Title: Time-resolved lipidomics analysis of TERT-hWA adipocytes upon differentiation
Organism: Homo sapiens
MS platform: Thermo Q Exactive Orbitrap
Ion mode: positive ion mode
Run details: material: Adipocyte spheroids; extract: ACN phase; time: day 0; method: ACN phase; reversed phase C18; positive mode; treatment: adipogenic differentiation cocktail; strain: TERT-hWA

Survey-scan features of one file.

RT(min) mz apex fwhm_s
18.82 265.1050 4.7e4 45
18.82 504.8609 4.3e4 67
18.82 489.8767 4.2e4 32
18.82 344.1858 4.1e4 24
18.82 606.7877 4.1e4 48
18.86 439.8725 4.7e4 16
18.86 448.3509 4.6e4 34
18.86 257.2115 4.1e4 43
18.86 334.2953 4.0e4 21
18.86 582.8632 3.6e4 32
18.91 818.7820 7.8e4 904
18.91 315.1497 4.3e4 29
18.91 348.2022 4.1e4 32
18.91 357.2041 4.0e4 16
18.95 290.8669 4.2e4 32
18.99 339.1784 4.6e4 35
18.99 672.7781 3.8e4 27
19.04 341.1944 4.8e4 78
19.04 330.2641 4.8e4 133
19.04 392.2288 3.9e4 13
19.08 309.2837 4.7e4 83
19.08 674.7755 4.6e4 27
19.08 699.7975 3.5e4 29
19.13 563.8220 5.1e4 21
19.13 555.1779 3.9e4 24
19.17 400.9033 5.3e4 53
19.17 318.2279 4.0e4 16
19.17 281.2109 3.7e4 27
19.22 298.2459 5.7e4 184
19.26 273.1390 4.5e4 56
19.30 253.1050 4.5e4 24
19.35 311.2206 5.1e4 93
19.35 315.1497 4.9e4 21
19.39 896.7984 1.0e5 809
19.39 341.2671 4.1e4 27
19.44 368.2923 4.8e4 34
19.44 638.6566 4.1e4 32
19.48 346.0321 4.6e4 259
19.48 344.1857 4.3e4 42
19.53 351.1783 5.2e4 32
19.53 279.1803 5.0e4 56
19.53 409.2721 5.0e4 122
19.53 380.2283 4.6e4 21
19.53 285.1690 4.6e4 34
19.53 628.1939 4.5e4 37
19.53 322.2229 4.4e4 27
19.53 291.1937 4.4e4 45
19.57 702.5372 4.9e4 299
19.57 319.2846 4.8e4 21
19.61 271.2271 5.6e4 253
19.61 348.2021 4.3e4 42
19.61 350.2177 3.8e4 16
19.66 431.9179 1.2e5 878
19.66 898.7901 1.1e5 19
19.66 541.4513 5.5e4 200
19.66 274.1885 4.9e4 37
19.66 369.2976 4.3e4 37
19.70 700.6283 1.0e5 24
19.70 903.7414 9.5e4 21
19.70 514.8764 6.1e4 607
19.70 544.8924 4.5e4 19
19.70 336.2383 4.1e4 13
19.70 268.1993 4.0e4 24
19.75 352.1031 6.6e4 819
19.75 851.7109 5.2e4 11
19.75 304.2123 4.8e4 98
19.79 877.7263 1.1e5 29
19.79 499.9055 8.9e4 893
19.79 400.9032 5.6e4 61
19.79 286.2744 4.9e4 115
19.79 267.2319 4.5e4 21
19.79 252.0507 3.8e4 21
19.83 872.7713 1.0e5 29
19.83 309.2836 4.3e4 29
19.88 321.2404 4.4e4 50
19.92 305.2521 5.5e4 80
19.92 377.3268 5.5e4 336
19.92 400.2977 4.2e4 21
19.92 368.4256 4.1e4 19
19.97 399.2501 5.4e4 224
19.97 427.8472 5.4e4 69
19.97 606.7883 5.2e4 40
19.97 319.2845 4.7e4 45
20.01 446.8884 9.0e4 913
20.01 538.1642 5.2e4 178
20.05 468.8905 4.4e4 48
20.05 604.7903 4.4e4 51
20.10 1032.7736 5.4e4 205
20.10 321.2056 5.2e4 53
20.15 820.7788 5.7e4 399
20.15 489.8766 4.4e4 77
20.15 392.2288 4.3e4 29
20.19 351.1781 4.9e4 16
20.19 301.1634 4.4e4 53
20.19 295.1898 4.2e4 51
20.19 601.4719 4.2e4 14
20.24 838.8395 1.4e5 785
20.24 271.2272 5.3e4 40
20.24 421.8889 4.7e4 184
20.24 441.2106 4.6e4 24
